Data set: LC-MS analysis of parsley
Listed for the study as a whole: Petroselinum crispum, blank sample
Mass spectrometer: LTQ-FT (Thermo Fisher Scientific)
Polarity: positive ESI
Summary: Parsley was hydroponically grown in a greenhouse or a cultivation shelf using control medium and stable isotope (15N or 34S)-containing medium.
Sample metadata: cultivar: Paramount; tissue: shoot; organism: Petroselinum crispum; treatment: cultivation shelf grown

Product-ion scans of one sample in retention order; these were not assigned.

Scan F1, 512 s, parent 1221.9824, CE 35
491.480:4 555.090:2 666.063:4 766.087:6 767.114:7 778.330:10 845.813:2 866.289:2 878.016:22 879.100:5 879.910:2 890.012:25 891.117:3 970.151:6 978.299:23 979.433:5 980.357:2 990.119:67 991.500:4 1069.958:4 1090.086:100 1091.173:16

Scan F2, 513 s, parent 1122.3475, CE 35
555.175:2 566.089:4 583.107:4 646.403:6 678.077:4 745.824:2 757.961:2 766.406:6 778.121:24 779.098:2 780.363:3 790.040:5 791.253:3 858.510:2 859.345:2 878.059:20 879.228:16 890.037:57 891.078:9 958.504:4 990.105:100 991.148:16

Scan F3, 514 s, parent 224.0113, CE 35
83.096:2 135.030:2 139.027:3 140.968:3 151.998:3 153.039:7 164.900:10 165.820:2 167.057:2 168.025:4 177.928:8 182.816:100 195.985:6 200.892:12 205.107:11 206.007:13 207.081:36 208.061:62 209.058:8 209.990:5 215.012:2 221.822:5

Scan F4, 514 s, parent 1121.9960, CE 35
432.240:3 454.833:4 534.049:3 545.951:3 633.864:4 664.063:3 666.190:6 758.054:6 765.621:3 766.360:6 778.082:17 779.066:3 869.855:3 878.141:24 879.174:13 890.202:21 891.225:13 970.031:9 990.165:100 991.058:9 1070.437:3 1090.147:2

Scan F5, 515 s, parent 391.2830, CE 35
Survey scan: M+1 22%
148.972:100 150.013:27 166.963:13 221.095:4 245.993:12 269.239:7 273.849:4 279.056:22 280.111:16 303.046:4 305.101:4 308.207:7 309.057:6 316.872:5 322.114:4 346.076:9 346.983:5 350.936:12 374.038:14 375.151:9 377.750:14 382.827:10

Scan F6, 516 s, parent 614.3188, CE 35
281.926:89 337.257:10 377.293:20 379.156:28 477.846:68 515.097:28 567.802:21 573.073:22 591.559:30 595.749:64 596.881:82 597.727:29 605.851:100

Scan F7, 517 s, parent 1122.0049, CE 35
434.004:2 502.188:2 524.034:3 583.223:3 666.112:3 678.185:6 758.154:3 766.263:5 767.070:6 778.121:11 789.868:2 870.580:4 878.065:17 879.229:7 890.182:23 891.029:4 970.083:2 990.110:100 991.312:11 1008.157:2 1104.217:4 1121.992:22

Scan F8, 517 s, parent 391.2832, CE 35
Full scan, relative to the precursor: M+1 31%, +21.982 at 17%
148.947:100 150.017:38 164.134:8 166.909:69 167.989:15 202.255:8 262.007:16 279.969:47 303.057:14 331.120:8 332.045:11 339.163:9 347.697:8 348.963:9 354.176:19 354.998:15 365.019:7 373.904:15 374.783:60 380.200:16 383.034:10 387.020:8

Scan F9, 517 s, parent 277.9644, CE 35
82.895:1 106.867:2 176.996:2 193.112:2 195.121:1 202.093:2 217.251:1 231.067:10 231.966:6 235.212:100 236.282:22 236.969:31 237.847:1 240.835:2 248.927:1 250.146:3 256.817:1 259.255:5 260.100:10

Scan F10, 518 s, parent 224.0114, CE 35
81.111:5 109.069:2 137.966:3 151.999:10 152.982:10 154.049:2 156.119:4 164.135:5 166.946:4 177.132:4 178.171:5 179.140:2 181.073:3 182.878:100 200.917:6 204.091:4 205.021:4 206.128:22 207.035:52 208.168:57 208.818:13 215.072:7

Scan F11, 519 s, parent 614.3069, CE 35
335.339:17 344.383:22 356.075:25 415.199:7 451.398:48 455.341:87 484.564:36 540.292:24 547.301:11 547.978:28 552.503:23 568.231:23 569.042:37 570.685:32 572.861:52 573.568:17 577.922:27 578.983:9 590.752:50 595.973:100 599.924:18 610.163:42

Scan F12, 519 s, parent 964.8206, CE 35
901.632:100 906.355:35 918.643:84 929.105:45 947.585:58

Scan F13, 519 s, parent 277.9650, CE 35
121.088:2 123.013:1 127.160:1 142.124:1 163.154:3 177.164:2 198.885:2 204.052:2 207.159:1 218.266:4 220.885:3 231.121:3 231.883:2 235.158:100 236.122:12 236.964:35 249.959:4 254.940:3 259.198:6 260.076:11 262.995:2 265.866:1

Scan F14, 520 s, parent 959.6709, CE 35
841.312:28 934.458:100 939.767:20 941.509:24

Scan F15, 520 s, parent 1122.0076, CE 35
434.030:4 455.040:2 565.870:3 655.170:9 666.084:11 667.171:3 746.251:2 766.130:8 766.941:2 778.116:9 790.297:16 878.126:34 879.109:13 880.210:5 890.027:36 891.382:6 970.211:7 971.087:2 990.062:100 991.172:21 1093.614:2 1106.317:3

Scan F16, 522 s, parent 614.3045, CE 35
463.311:12 521.573:57 550.269:17 562.720:18 567.292:10 568.590:12 570.045:22 570.697:13 572.891:100 578.803:33 596.178:96 596.790:85 603.017:16

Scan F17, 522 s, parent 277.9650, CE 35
123.050:1 164.095:1 165.211:1 177.076:3 180.984:1 206.057:2 219.046:5 220.911:2 222.981:1 231.937:5 233.177:2 234.068:5 235.242:100 236.739:65 249.856:8 259.102:6 260.050:12 263.146:1

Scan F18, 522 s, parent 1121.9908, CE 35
451.459:3 554.223:2 624.109:3 646.158:3 666.146:6 678.347:3 679.066:3 746.356:3 766.141:6 778.141:31 779.135:7 780.357:3 790.044:2 878.113:50 879.121:11 890.172:22 891.085:4 970.156:5 971.173:3 990.201:100 991.185:11 1090.416:2

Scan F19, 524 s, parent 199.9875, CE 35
111.047:2 158.890:100 182.071:3

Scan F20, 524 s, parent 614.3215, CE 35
345.654:9 357.901:27 359.144:9 485.232:20 497.967:32 503.655:49 526.342:10 547.542:11 559.374:39 568.028:92 568.933:35 570.623:22 572.663:39 573.831:48 584.921:17 589.735:24 590.519:100 592.632:7 595.153:42 596.088:100 597.021:9

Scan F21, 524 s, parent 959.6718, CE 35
841.789:11 937.545:100 939.080:18

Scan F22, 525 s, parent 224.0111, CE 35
80.059:1 89.011:1 123.133:2 145.074:2 152.166:4 153.115:10 154.031:3 163.082:3 168.055:3 168.864:1 176.807:1 177.961:9 181.122:5 182.963:100 200.935:17 205.019:13 207.069:60 208.057:66 210.036:6

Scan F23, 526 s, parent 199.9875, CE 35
82.994:1 158.853:100 182.004:3

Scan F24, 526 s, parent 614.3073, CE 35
293.152:11 357.138:23 393.463:12 473.979:17 521.186:71 555.896:14 569.999:13 571.708:63 583.191:17 585.152:45 595.541:100 596.380:27 605.877:51

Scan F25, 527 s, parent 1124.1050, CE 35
838.742:40 891.115:10 992.074:100 993.053:14 1025.186:36 1072.611:48 1087.312:45 1096.428:55 1097.430:85

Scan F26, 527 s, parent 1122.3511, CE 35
543.232:3 574.179:1 646.151:4 666.225:6 667.128:3 678.122:4 751.861:2 765.997:10 778.018:7 779.170:6 789.840:8 858.289:1 859.213:3 878.180:30 879.223:9 890.169:44 891.030:5 970.144:5 970.868:2 990.143:100 991.026:31 1115.348:2

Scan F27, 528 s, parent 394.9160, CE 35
141.149:15 147.023:12 148.952:23 173.156:6 187.165:16 264.014:13 283.014:12 297.176:25 302.153:7 306.953:10 325.903:7 349.190:59 350.955:16 352.375:18 353.952:100 354.654:19 366.670:22 368.427:62 371.702:17 376.232:41 377.012:18 386.142:35

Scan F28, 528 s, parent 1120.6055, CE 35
454.111:34 519.574:23 778.076:91 878.187:74 890.296:100 897.891:79 1010.332:29 1018.049:79 1059.764:26

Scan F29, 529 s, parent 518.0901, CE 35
348.317:26 422.283:47 474.138:100 486.448:62 494.010:36 494.659:30 499.947:36

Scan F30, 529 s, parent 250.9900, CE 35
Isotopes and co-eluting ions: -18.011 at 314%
98.950:6 101.035:4 117.002:16 135.903:15 145.157:7 151.124:4 163.070:8 173.142:4 174.078:4 174.911:18 177.077:9 179.993:18 190.024:4 195.067:8 205.132:10 209.236:27 209.964:18 224.997:4 232.974:100 235.161:5 235.948:4 249.118:4

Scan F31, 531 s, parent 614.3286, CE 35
468.349:16 472.921:32 478.109:19 488.055:30 519.988:13 539.789:19 542.460:32 552.490:16 573.022:37 585.219:50 596.207:100 597.054:44 603.884:60 605.936:44

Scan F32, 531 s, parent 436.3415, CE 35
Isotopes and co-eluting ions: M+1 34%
149.017:5 167.037:1 260.734:1 380.077:1 390.432:22 391.170:100 395.027:9 395.763:2 418.035:4 428.154:3

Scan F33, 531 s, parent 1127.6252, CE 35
959.571:78 1083.779:100

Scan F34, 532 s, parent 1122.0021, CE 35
546.129:2 555.339:1 567.039:1 643.944:1 666.074:1 667.035:5 678.337:3 745.329:2 746.398:2 766.082:1 777.968:17 778.953:4 790.120:6 858.176:3 870.130:5 878.189:28 878.950:5 890.016:16 891.063:3 990.176:100 991.240:16 1102.176:2

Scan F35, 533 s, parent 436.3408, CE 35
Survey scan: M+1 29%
148.951:1 173.160:1 290.201:1 356.876:1 389.680:6 390.986:100 395.036:3 418.652:3 428.082:2

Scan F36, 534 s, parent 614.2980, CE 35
315.372:57 393.831:100 417.655:25 455.923:35 479.732:28 482.382:30 514.820:26 538.830:77 558.564:75 566.882:45 567.890:29 572.973:53 579.255:20 585.852:63 587.007:17 595.833:92 597.414:39 603.995:85 606.093:21

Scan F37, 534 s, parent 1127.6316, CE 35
396.917:78 1110.183:100

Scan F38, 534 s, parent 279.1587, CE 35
94.908:6 111.103:6 139.108:4 149.002:100 162.121:3 166.985:83 170.997:12 176.911:6 189.144:12 190.976:3 201.081:11 209.019:13 223.098:3 233.184:9 234.992:9 237.263:19 237.946:73 243.057:12 243.931:3 246.255:4 251.231:4 261.173:39

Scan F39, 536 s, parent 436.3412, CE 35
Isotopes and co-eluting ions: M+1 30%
148.946:3 259.013:1 317.921:1 378.452:2 390.946:100 391.697:2 394.377:4 395.014:1 399.996:2 406.911:4 413.784:3 418.112:3 426.853:1

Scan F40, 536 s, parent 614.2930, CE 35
543.159:17 554.373:36 568.042:24 572.885:100 577.542:73 578.178:39 585.533:58 587.365:13 595.950:85

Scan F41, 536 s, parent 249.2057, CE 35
101.093:3 115.073:19 116.918:13 133.110:2 172.973:100 174.962:6 193.067:5 203.004:4 207.127:3 207.977:3 209.016:4 220.949:2 231.089:11 234.047:1

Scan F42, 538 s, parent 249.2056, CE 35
100.946:8 114.885:23 117.056:10 132.884:2 173.027:100 175.021:6 176.007:1 185.181:1 189.058:3 193.071:5 203.167:8 205.204:2 207.960:5 209.057:6 221.019:3 228.192:4 230.994:13

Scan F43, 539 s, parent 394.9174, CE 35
148.906:16 254.906:26 259.307:19 266.981:49 278.039:18 279.745:29 285.358:13 293.147:19 297.005:15 301.297:9 336.246:13 338.165:26 339.290:21 354.197:25 366.890:13 371.043:10 373.793:100 377.294:69 378.199:12 383.202:11 384.042:22 391.678:30

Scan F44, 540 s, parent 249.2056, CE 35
97.097:2 115.093:32 116.953:9 132.921:2 165.194:2 173.018:100 175.023:12 176.814:2 187.850:2 189.111:2 193.081:7 203.096:4 205.047:2 207.206:3 208.086:7 209.136:2 221.191:2 222.808:1 226.979:2 231.017:20

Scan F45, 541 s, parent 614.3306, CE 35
468.879:47 493.874:39 517.656:39 541.694:24 556.961:56 568.044:72 577.868:16 578.774:63 585.723:43 586.974:60 590.499:100 595.491:29 596.410:24 605.798:52

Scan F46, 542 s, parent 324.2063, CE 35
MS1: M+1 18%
212.215:2 268.123:34 269.173:100 306.925:2

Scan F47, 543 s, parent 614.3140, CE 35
449.334:52 496.153:9 568.022:100 569.818:17 570.799:16 586.061:89 596.196:48 601.797:70

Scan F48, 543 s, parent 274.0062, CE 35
110.922:5 120.968:11 133.064:9 141.933:18 144.894:22 163.199:18 175.184:7 189.099:12 190.048:13 199.063:7 206.935:20 227.037:5 231.066:21 232.085:40 232.973:100 244.219:4 245.848:12 250.903:25 255.247:60 256.129:79 256.977:6 257.849:5

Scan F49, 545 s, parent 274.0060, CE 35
120.932:8 146.083:14 161.032:12 171.962:12 177.212:32 201.948:15 203.255:11 212.850:5 227.290:7 228.148:8 229.152:25 231.034:20 231.779:9 233.022:100 237.963:9 243.182:10 246.147:27 246.959:5 255.739:68 257.275:5 259.231:7 264.865:17

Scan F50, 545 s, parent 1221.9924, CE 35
646.174:3 655.093:2 666.145:4 746.255:4 756.273:3 766.250:10 767.085:3 778.189:10 799.382:2 866.438:4 878.182:30 879.143:2 890.190:9 970.259:4 978.197:26 979.160:7 990.082:45 990.986:3 1070.117:5 1090.155:100 1091.079:15 1214.710:2

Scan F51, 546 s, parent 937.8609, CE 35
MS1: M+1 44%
417.285:88 449.315:100 883.279:52 891.812:65 936.321:73

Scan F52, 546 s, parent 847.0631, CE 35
751.565:44 754.656:16 758.971:85 795.593:16 801.152:22 810.740:8 821.088:30 826.537:43 828.672:100

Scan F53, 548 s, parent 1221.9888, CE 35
605.158:2 666.031:3 667.134:2 735.976:2 759.580:1 763.802:2 766.074:7 767.110:6 778.165:11 858.168:2 866.796:4 878.156:8 890.107:11 958.482:3 978.109:17 979.084:5 990.246:40 991.454:2 1070.154:2 1071.027:2 1090.163:100 1091.210:5

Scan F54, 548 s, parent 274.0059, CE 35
132.157:2 140.003:4 147.071:8 149.162:3 154.056:4 163.057:4 185.147:4 189.212:7 201.169:2 203.159:7 213.217:2 214.984:9 219.050:3 227.234:4 228.084:9 232.975:100 237.257:5 237.892:3 244.742:5 245.997:5 250.939:17 258.276:4

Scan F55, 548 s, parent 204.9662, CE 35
86.118:3 94.932:2 109.048:5 117.010:3 121.050:2 127.133:11 130.122:2 131.108:6 132.967:21 135.021:8 138.916:7 143.051:5 145.139:3 149.151:22 158.916:85 160.922:13 163.162:34 164.017:40 175.158:4 176.947:47 186.958:100 190.136:31

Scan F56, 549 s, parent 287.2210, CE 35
95.053:1 123.162:2 171.179:1 173.142:3 185.090:6 187.020:3 201.074:7 201.924:9 203.086:100 207.012:2 215.236:3 217.034:5 219.109:1 223.148:4 225.084:9 240.893:3 242.939:2 246.030:17 250.872:2 268.292:9 269.136:20 270.158:2

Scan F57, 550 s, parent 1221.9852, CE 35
542.683:2 653.953:2 675.097:2 678.027:2 746.187:3 766.244:2 777.949:12 779.320:4 858.048:3 878.153:25 879.074:12 890.004:14 890.961:8 958.099:3 978.110:24 978.974:3 990.107:58 990.945:8 1004.927:4 1090.137:100 1091.271:7 1108.384:2

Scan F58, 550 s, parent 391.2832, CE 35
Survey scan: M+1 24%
149.049:100 150.133:32 166.918:37 168.048:23 191.041:4 199.138:4 245.923:10 247.117:5 280.014:45 296.229:9 302.844:8 316.027:4 320.175:17 338.048:10 347.208:11 349.387:5 351.309:5 363.926:13 368.187:15 370.078:13 373.979:34 377.886:16

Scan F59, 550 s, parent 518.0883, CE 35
231.845:20 371.284:7 389.478:27 401.814:9 437.096:7 454.245:30 456.162:15 459.143:37 471.939:55 473.161:24 477.541:32 478.916:85 481.533:65 482.421:13 488.773:55 491.999:100 494.869:23 503.224:33 509.132:26

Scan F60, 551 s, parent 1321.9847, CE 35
743.835:3 754.115:6 858.160:2 866.024:2 867.153:3 878.076:15 879.099:4 958.051:4 978.131:26 979.061:3 990.138:14 1057.964:2 1069.985:2 1077.829:3 1078.656:6 1079.396:1 1090.028:78 1091.147:2 1190.172:100 1191.128:2 1278.471:2 1319.977:2

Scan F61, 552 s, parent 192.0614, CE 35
71.948:5 99.972:3 128.132:5 132.976:9 135.867:3 146.170:18 146.922:10 147.884:19 148.870:8 149.987:27 151.028:100 151.886:4 162.820:5 163.996:40 169.031:12 170.976:21 171.865:20 173.997:67 174.850:2 176.903:54 183.035:2 188.958:3

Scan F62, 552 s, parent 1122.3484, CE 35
443.927:2 534.198:3 542.222:1 543.950:3 554.147:3 666.248:8 678.113:13 757.926:2 767.233:2 775.235:1 778.002:39 779.221:1 790.309:7 858.256:2 878.143:15 879.182:5 890.209:43 891.220:10 970.407:1 990.128:100 991.145:15 1066.372:2

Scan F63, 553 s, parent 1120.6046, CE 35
553.901:29 777.956:43 828.214:20 990.123:100
